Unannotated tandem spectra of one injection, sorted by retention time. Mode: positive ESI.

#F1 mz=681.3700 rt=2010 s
341.2832	14
365.1243	11
395.4104	11
581.4337	9
583.5615	10
605.5054	11
617.5588	24
618.5796	14
621.4739	62
622.4258	100
623.6018	8
624.5055	10
625.2642	8
636.5722	9
637.5886	11
646.3062	9
662.5370	17
663.4326	43

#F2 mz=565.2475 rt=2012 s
215.1117	4
241.1885	4
271.2053	10
279.1053	6
335.1962	17
453.1303	6
509.2076	100
509.8188	4

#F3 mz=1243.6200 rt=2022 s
336.2881	5
579.1871	7
621.5213	26
622.4064	100
623.4147	52
890.5563	4
958.8383	4
962.3816	6
1008.6385	8
1057.7457	5
1063.5275	6
1088.7875	6
1153.5776	6
1180.9458	4
1187.7200	10
1203.2212	6
1224.8799	5
1225.9507	4

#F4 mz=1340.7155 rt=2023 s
581.6707	15
630.8715	8
678.3734	6
705.3588	5
719.2723	92
720.3609	100
721.3931	6
746.2520	4
1041.3080	3
1052.6979	6
1056.6467	8
1074.7291	14
1134.4486	14
1256.5790	6
1279.9858	10
1298.5936	19
1302.1315	12
1322.2217	6

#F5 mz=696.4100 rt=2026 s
184.0527	11
511.4849	95
553.6549	19
555.5844	14
572.4794	12
598.4995	41
609.4410	22
615.5472	19
621.3227	100
622.5405	32
623.4769	53
633.6300	50
636.6655	17
640.2446	13
651.4822	36
677.8275	15
678.5718	60
679.3866	22

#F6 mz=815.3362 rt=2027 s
183.9729	49
194.9628	92
195.9574	17
337.2102	27
621.5645	3
629.7161	11
630.6030	43
631.5789	100
632.5503	3
674.5790	4
675.6027	4
753.6145	2
756.7797	3
771.4735	4
772.3734	3
780.6703	3
797.6946	18
798.6221	23

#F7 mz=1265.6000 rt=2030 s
643.3546	55
644.3270	100
645.3507	63

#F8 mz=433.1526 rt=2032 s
159.0151	2
215.1289	8
223.0204	8
244.9638	12
279.1065	24
320.9928	29
322.9077	3
335.1716	4
377.0723	100
377.8434	6

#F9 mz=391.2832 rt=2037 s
71.0975	12
113.0579	31
148.9918	97
166.9695	19
260.9831	23
279.1148	100
280.0878	3
373.3493	6

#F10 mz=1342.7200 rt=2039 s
706.2938	36
720.4197	81
722.1149	39
811.7378	18
876.8107	18
937.5605	45
969.8678	29
1159.6548	17
1202.6508	14
1243.3491	14
1266.2166	42
1273.5873	29
1285.4838	20
1288.2563	46
1291.9138	17
1306.9115	22
1324.5027	100
1325.2307	28

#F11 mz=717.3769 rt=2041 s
184.0628	35
426.9897	19
443.3301	12
484.5383	13
532.2197	31
574.7007	19
576.6864	16
615.5378	12
617.6000	22
619.6282	79
643.2798	12
654.4144	24
657.5332	39
659.2565	63
672.4130	39
675.2416	11
699.5165	100
700.5359	31

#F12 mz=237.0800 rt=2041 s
116.9680	55
134.9786	8
152.9891	2
195.0359	100
237.0829	14

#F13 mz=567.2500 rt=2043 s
215.1426	10
216.1456	11
223.0506	14
224.0545	13
225.0573	11
271.2040	9
272.2093	15
273.2122	17
279.1130	11
280.1176	19
281.1197	14
336.1801	13
337.1833	10
454.1262	11
455.1278	28
510.1877	21
511.1904	77
567.2526	100

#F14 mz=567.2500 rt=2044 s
214.9465	2
271.2296	4
272.2292	6
273.1793	4
279.0465	3
280.0957	3
281.0482	3
335.2090	6
336.1006	8
337.1281	9
454.1609	4
455.1377	8
509.2846	3
510.2354	27
511.1893	100
521.2244	5
522.2222	40
549.3164	3

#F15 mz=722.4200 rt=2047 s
100.1121	100
101.1154	29
102.1184	2
184.0732	28
185.0758	3
622.3339	2
623.3153	5

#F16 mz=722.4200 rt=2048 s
184.0410	36
478.3737	23
496.4561	89
537.5039	10
579.5619	26
598.6970	10
622.4579	27
623.3635	100
624.4829	21
635.2562	8
637.8686	8
641.5306	7
659.6969	12
664.3534	11
677.4523	15
686.7048	8
704.4890	51
705.5072	42

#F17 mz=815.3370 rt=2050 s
116.9681	16
125.0000	2
184.0732	100
185.0766	5
195.0357	49
207.9981	3
509.1558	3
629.5460	2
630.5528	5

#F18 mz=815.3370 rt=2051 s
184.0097	19
194.9290	73
594.4264	6
607.6050	3
628.6678	3
629.5859	40
630.5846	100
631.4994	4
717.7432	3
756.7504	2
796.6849	9
797.6470	9

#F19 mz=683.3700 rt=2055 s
122.0501	2
173.8084	2
239.9767	2
326.6988	2
469.1169	2
525.1810	5
526.1821	18
549.6420	2
581.2431	23
582.2447	100
612.3865	2
627.2651	3
638.3069	43
667.2000	6

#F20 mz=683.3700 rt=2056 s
341.1507	3
355.0379	4
429.0622	20
498.5175	3
582.3085	3
585.6016	3
625.5854	2
637.4837	9
638.3234	100
639.0687	4
664.6177	4
665.5815	5

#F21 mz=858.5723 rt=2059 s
95.0855	4
110.0215	3
120.9661	18
131.0871	2
184.0730	38
207.9977	100
341.3075	3
487.2229	7
651.5341	18
673.5154	39
770.4702	3
771.4869	61
802.4261	3

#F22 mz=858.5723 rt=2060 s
183.9995	3
207.9936	7
402.3236	2
651.5483	15
673.5496	100
691.7052	2
760.7069	4
771.5060	88
773.5365	2
799.5055	3
822.6885	4
840.5917	17

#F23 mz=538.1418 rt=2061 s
104.1071	16
149.0447	97
151.0413	22
167.0557	18
221.0842	18
223.0643	12
281.0510	65
282.0512	32
283.0482	81
299.0617	86
300.0621	38
301.0587	100
343.0153	16
346.9735	27
361.0240	15
416.0367	12
417.0348	87
419.8524	13

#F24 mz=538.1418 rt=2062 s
280.9803	10
282.0124	4
282.9717	10
475.3831	4
492.3493	3
493.4025	6
505.0847	39
519.5597	2
520.5364	13
521.1565	100

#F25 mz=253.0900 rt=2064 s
59.0857	28
111.1270	5
125.1423	3
141.1636	3
151.1156	8
155.1018	5
169.1021	6
175.1229	6
177.1773	5
183.2105	8
193.0726	10
195.0682	55
197.2370	9
211.0268	68
217.1982	22
225.1458	5
235.1814	100
236.2149	8

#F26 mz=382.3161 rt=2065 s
103.0219	100
175.0511	50
319.3186	3
322.1160	5
323.2540	3
324.3683	2
337.2652	14
346.2488	2
347.2148	2
364.2797	17
365.2099	7

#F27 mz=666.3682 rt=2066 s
215.1426	3
223.0517	4
271.2052	7
279.1140	9
335.1765	10
433.1535	6
453.1220	9
509.1840	43
565.2469	13
621.3092	100

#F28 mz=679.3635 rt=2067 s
183.9729	24
377.4418	15
435.4128	15
485.3715	12
494.5355	24
549.4281	27
598.9772	12
605.4965	19
616.5353	23
619.4569	25
621.3813	21
634.5579	22
643.6121	18
644.7323	13
660.6303	60
661.4532	100
662.3340	51
663.4991	13

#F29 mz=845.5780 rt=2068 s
106.8627	3
106.8661	4
144.9560	4
163.1114	17
184.0730	50
219.1737	100
262.1671	5
484.2718	5
509.1630	6
662.4800	8
819.6945	4

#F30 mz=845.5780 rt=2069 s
184.0340	6
219.1895	14
307.2295	3
549.3759	4
575.2399	4
576.3796	65
632.3209	43
659.5964	9
660.6306	100
661.4563	4
688.2336	7
744.8052	4
747.5911	5
758.4972	8
786.1082	7
786.7424	9
809.5361	5
827.5354	23

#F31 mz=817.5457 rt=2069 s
107.0489	2
163.1116	24
164.1148	6
184.0730	33
203.1428	4
219.1740	100
220.1772	41

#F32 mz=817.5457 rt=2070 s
219.0891	7
576.2750	24
577.2772	45
632.2985	29
633.4005	100
634.1674	4
678.4692	4
688.4894	5
689.3893	18
718.5126	6
800.5963	8

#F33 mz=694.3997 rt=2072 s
184.0086	99
479.3298	13
509.4733	50
551.5774	97
571.4406	19
598.8853	11
613.5771	18
618.5270	12
631.4798	40
636.1465	18
649.0417	24
649.7858	19
650.7291	11
657.2234	12
659.4606	13
662.5363	12
676.5048	100
677.6223	53

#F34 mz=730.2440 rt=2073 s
95.9951	5
97.8719	5
145.0869	4
184.0731	100
223.0619	6
341.0177	8
355.0686	21
359.0237	11
397.3426	5
420.4065	5
515.9302	5
559.7924	5
575.4406	4
605.4553	5
685.6064	5

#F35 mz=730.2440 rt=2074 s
184.0746	3
206.9781	6
223.0332	18
267.0638	4
281.0927	12
297.0334	12
341.0706	7
355.0904	41
371.0850	62
429.0807	94
445.1141	100
463.1009	4
519.1816	11
589.5377	5
651.2209	5
667.1066	41
685.4388	3
712.5857	3

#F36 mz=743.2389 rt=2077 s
184.1153	16
570.6365	24
600.7280	23
601.6361	13
602.5527	27
619.7438	14
631.5192	16
644.6390	14
645.6346	51
656.7198	13
661.3834	16
667.4543	16
679.7833	16
683.5159	100
684.5220	51
698.4567	99
724.5867	19
725.5289	63

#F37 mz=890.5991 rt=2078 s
361.3314	12
387.3896	21
552.4159	9
553.5190	15
599.4818	10
606.2744	26
649.4165	12
705.7079	100
706.6079	18
771.7114	25
792.7307	10
803.6576	51
804.7770	34
805.6825	10
830.6910	9
831.4276	15
847.4489	9
872.6194	44

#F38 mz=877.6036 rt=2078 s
163.1114	11
207.1736	3
219.1739	100
336.1913	60
346.1753	2
364.1866	26
396.2116	6
470.2271	8
498.2958	9
554.3585	11
660.4008	3
877.6130	3

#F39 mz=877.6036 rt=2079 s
219.1162	35
336.1606	9
364.1690	26
396.2601	38
470.2285	65
526.2887	11
554.4442	5
558.3034	29
576.2832	100
614.3678	13
632.3063	42
660.4999	8
688.4484	19
720.5500	6
772.6318	15
776.5967	5
791.5250	8
832.5597	4

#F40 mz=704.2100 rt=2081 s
184.1499	30
222.9989	13
281.0859	16
313.9708	10
317.1201	10
355.1304	14
357.1181	20
371.1579	23
372.1512	15
373.1939	54
430.2485	11
431.1578	37
445.0250	22
446.2596	27
447.1888	67
653.2204	12
669.2218	100
686.7106	22

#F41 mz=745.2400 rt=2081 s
184.0127	100
251.0250	17
360.4003	26
485.0941	20
568.6995	24
588.4274	26
602.5364	18
604.7003	19
621.6749	22
635.4401	19
641.5391	22
685.6602	55
687.6578	33
699.4353	18
700.5490	17
708.8535	40
727.5972	68
730.0859	22

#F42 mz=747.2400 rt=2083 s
183.9705	100
185.0454	7
463.2380	13
603.7246	3
604.5304	6
605.6954	3
606.7374	10
623.5074	3
635.4305	3
648.6632	7
649.5356	21
684.8057	5
685.5226	4
687.5823	10
688.7499	5
704.5576	5
728.6049	6
729.6039	19

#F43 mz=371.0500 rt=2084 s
116.9680	14
159.0148	3
192.8975	2
195.0358	100
268.9496	8
285.0094	4
310.9967	10
329.0073	11
353.0434	4
355.0694	5
371.0543	6

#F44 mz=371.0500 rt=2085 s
128.9310	6
146.9924	7
194.9731	8
241.1440	6
259.1524	19
294.9487	4
310.9263	5
325.2351	3
328.9937	41
353.0081	9
355.0451	100
355.8544	3

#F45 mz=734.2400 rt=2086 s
184.0624	100
223.0383	6
283.1365	8
357.1890	16
359.1703	6
370.9808	6
373.1453	19
375.2017	12
430.1199	11
431.1039	31
432.1269	14
433.0840	25
446.1245	10
447.1475	32
448.1676	14
449.1070	30
523.1409	6
671.1793	25

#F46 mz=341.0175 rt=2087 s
98.1138	3
137.0505	3
235.2110	3
267.2555	5
281.2599	15
283.2619	4
284.3034	5
285.1678	6
295.1849	6
296.2029	7
299.1965	8
303.3655	5
304.2503	6
305.2951	35
322.2613	8
323.2842	100
324.7117	48
325.9372	21

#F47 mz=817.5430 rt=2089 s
107.0490	2
163.1116	26
184.0731	41
185.0764	4
219.1739	100
337.2732	3
338.2776	2
481.2308	2
632.5609	2

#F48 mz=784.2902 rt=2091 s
183.9799	49
184.9525	8
207.9795	12
364.2590	15
421.2890	27
445.3079	10
577.5730	9
599.5167	100
642.6018	7
643.5413	39
686.7942	11
697.6193	16
724.5593	27
725.5463	28
748.3516	12
765.7874	8
766.5973	17
767.6257	7

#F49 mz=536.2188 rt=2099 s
147.0654	5
149.0446	57
167.0552	12
221.0836	14
223.0630	10
225.0425	4
237.0791	2
239.0940	5
281.0508	84
299.0614	100
326.9655	8
341.0173	11
344.9756	26
355.0705	3
359.0281	17
415.0361	50

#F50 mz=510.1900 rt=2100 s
237.0789	100
238.0795	33
239.0755	75
313.0949	4

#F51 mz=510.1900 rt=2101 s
237.0252	12
238.0329	6
239.0316	12
460.4992	8
461.1493	100

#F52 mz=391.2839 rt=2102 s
71.0875	16
113.0834	37
148.9274	100
166.9568	19
261.0829	25
279.0664	94
279.6904	3
373.3777	5
391.2845	2

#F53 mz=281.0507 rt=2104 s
117.1041	4
123.1366	6
135.1048	5
151.1093	6
169.1698	6
193.2202	6
195.1337	6
206.1428	5
207.1937	8
221.1663	23
223.2091	4
225.1699	6
235.2375	13
239.2186	8
245.2894	12
253.2782	5
263.2258	100
264.2570	11

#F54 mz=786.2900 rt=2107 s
184.0424	47
185.0048	4
208.0487	8
422.3461	4
505.2799	8
568.7743	4
579.6476	4
600.5826	4
601.6615	100
645.6284	15
687.6493	6
698.5240	4
699.5985	7
709.6492	3
726.6709	8
727.7145	3
742.5747	6
768.3781	21

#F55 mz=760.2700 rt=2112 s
184.0011	100
281.0080	8
281.9296	6
283.0316	8
355.0742	4
429.1440	4
430.0727	4
431.1304	5
473.3326	2
503.2368	4
504.2143	4
505.1849	14
575.5411	31
618.5404	3
619.6345	3
715.6221	3
742.5178	7
743.4385	5

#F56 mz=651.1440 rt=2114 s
199.1217	19
205.1225	20
239.2246	21
341.2690	100
355.1349	35
367.2277	18
467.2014	39
487.2879	17
520.2665	24
561.2946	24
588.7228	19
590.6271	25
593.0490	22
595.2209	25
605.4893	51
606.5233	53
632.6432	52
633.5562	99

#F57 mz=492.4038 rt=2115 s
141.0574	3
270.3158	13
271.2414	2
429.4933	2
447.3736	100
448.4755	2
474.4398	4
475.3648	3

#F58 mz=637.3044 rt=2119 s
239.0465	2
337.0230	11
393.0861	20
469.1163	8
525.1789	51
581.2419	100
637.3039	14

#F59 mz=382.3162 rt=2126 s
103.0766	100
175.1338	56
322.3167	2
323.1233	3
324.1242	3
336.6529	3
337.2931	19
340.2664	3
346.2952	2
347.2422	2
364.3290	21
365.2706	10

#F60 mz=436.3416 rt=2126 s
91.0020	5
98.9841	77
100.1120	100
117.9205	6
149.0230	54
167.0548	6
209.7934	7
212.9465	9
324.2336	28
407.2716	6

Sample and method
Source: Mus musculus
Mass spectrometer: LTQ Orbitrap Velos
Material: lung
Time: 1 days
Treatment: mock infection (PBS)
Method: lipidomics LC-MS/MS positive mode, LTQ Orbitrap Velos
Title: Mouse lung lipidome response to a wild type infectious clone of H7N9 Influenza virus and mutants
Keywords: omics, lipidomics, H7N9
